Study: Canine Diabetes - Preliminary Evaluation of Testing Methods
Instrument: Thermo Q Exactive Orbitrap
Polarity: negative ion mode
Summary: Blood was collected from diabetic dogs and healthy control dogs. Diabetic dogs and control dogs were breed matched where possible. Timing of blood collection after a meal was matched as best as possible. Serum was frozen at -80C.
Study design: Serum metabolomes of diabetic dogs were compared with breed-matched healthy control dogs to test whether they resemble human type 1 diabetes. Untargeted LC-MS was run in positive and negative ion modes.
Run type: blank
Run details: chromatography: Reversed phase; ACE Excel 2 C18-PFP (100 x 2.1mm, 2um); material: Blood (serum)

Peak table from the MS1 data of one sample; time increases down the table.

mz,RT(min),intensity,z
191.0363,17.04,1.4e5,-
198.0421,17.04,1.4e5,-
181.0272,17.04,1.3e5,-
184.0265,17.04,1.3e5,-
187.0625,17.04,1.3e5,-
182.0357,17.04,1.2e5,-
178.0286,17.04,1.1e5,-
162.0311,17.04,1.1e5,-
166.0281,17.04,9.8e4,-
193.0269,17.04,9.8e4,-
220.0630,17.04,9.8e4,-
192.0443,17.04,9.6e4,-
185.0346,17.04,9.6e4,-
160.0153,17.04,9.4e4,-
194.0350,17.04,8.9e4,-
208.0503,17.04,8.9e4,-
199.0626,17.04,8.8e4,-
212.0578,17.04,8.6e4,-
196.0266,17.04,8.2e4,-
171.0197,17.04,7.9e4,-
210.0424,17.04,7.9e4,-
204.0319,17.04,7.7e4,-
195.0314,17.04,7.3e4,-
151.0176,17.04,7.0e4,-
233.0580,17.04,6.9e4,-
207.0312,17.04,6.2e4,-
224.0580,17.04,6.0e4,-
209.0472,17.04,5.8e4,-
219.0426,17.04,5.7e4,-
208.0381,17.04,5.7e4,-
196.0383,17.04,5.6e4,-
211.0625,17.04,5.5e4,-
222.0658,17.04,5.5e4,-
199.0264,17.04,5.5e4,-
205.0393,17.04,5.2e4,-
234.0535,17.04,4.7e4,-
201.0420,17.04,4.7e4,-
225.0532,17.04,4.6e4,-
85.0289,17.04,4.5e4,-
220.0506,17.04,4.3e4,-
248.0690,17.04,4.2e4,-
223.0622,17.04,4.2e4,-
207.0676,17.04,4.0e4,-
211.0499,17.04,4.0e4,-
222.0427,17.04,3.7e4,-
221.0466,17.04,3.7e4,-
234.0657,17.04,3.5e4,-
226.0737,17.04,3.4e4,-
156.0566,17.04,2.9e5,-
125.0356,17.04,2.9e5,-
80.0249,17.04,2.8e5,-
166.0408,17.04,2.6e5,-
153.0333,17.04,2.5e5,-
185.0469,17.04,2.2e5,-
183.0673,17.04,2.0e5,-
160.0521,17.04,1.9e5,-
135.0201,17.04,1.9e5,-
208.0629,17.04,1.9e5,-
152.0254,17.04,1.7e5,-
168.0559,17.04,1.7e5,-
164.0465,17.04,1.7e5,-
181.0400,17.04,1.4e5,-
96.0088,17.04,1.3e5,-
182.0600,17.04,1.3e5,-
112.0069,17.04,1.1e5,-
174.0308,17.04,1.1e5,-
195.0673,17.04,9.7e4,-
101.0143,17.04,9.4e4,-
210.0783,17.04,9.1e4,-
207.0549,17.04,7.8e4,-
76.0061,17.04,7.8e4,-
235.0737,17.04,6.8e4,-
79.0058,17.04,6.7e4,-
98.0245,17.04,6.5e4,-
186.0547,17.04,6.0e4,-
222.0784,17.04,5.5e4,-
218.0471,17.04,5.4e4,-
194.0596,17.04,5.3e4,-
209.0701,17.04,4.6e4,-
178.0622,17.04,3.7e4,-
203.0576,17.04,3.7e4,-
236.0811,17.04,3.3e4,-
137.0356,17.05,2.0e5,-
94.0294,17.05,7.5e4,-
110.0121,17.05,7.3e4,-
176.0465,17.05,5.3e4,-
188.0464,17.05,4.7e4,-
135.0563,17.05,3.7e4,-
161.0233,17.05,3.5e4,-
152.9392,17.05,1.4e5,-
108.9494,17.05,1.1e5,-
136.0277,17.05,6.6e4,-
178.0411,17.05,3.4e4,-
212.9373,17.05,4.0e4,-
171.9337,17.06,9.6e4,-
190.9283,17.06,5.2e4,-
146.9386,17.06,4.2e4,-
133.9996,17.06,3.7e4,-
78.0218,17.06,2.4e5,-
133.9448,17.06,5.3e4,-
109.9339,17.06,3.5e4,-
109.9419,17.06,5.8e4,-
124.9444,17.08,4.7e4,-
112.0152,17.10,8.6e4,-
87.0195,17.10,1.2e5,-
85.0038,17.11,3.0e5,1
78.9183,17.11,6.1e4,-
162.9824,17.11,3.6e4,-
83.9960,17.17,7.6e4,-
80.9744,17.19,2.7e5,-
82.9714,17.19,1.2e5,-
83.9960,17.19,1.1e5,-
115.0513,17.19,6.8e4,1
94.0043,17.19,4.7e4,-
78.9183,17.19,5.7e4,-
123.0076,17.19,5.3e4,-
83.9960,17.27,1.2e5,-
78.9183,17.34,4.2e4,-
83.9961,17.34,1.0e5,-
90.0094,17.36,5.5e4,-
78.9183,17.40,4.5e4,-
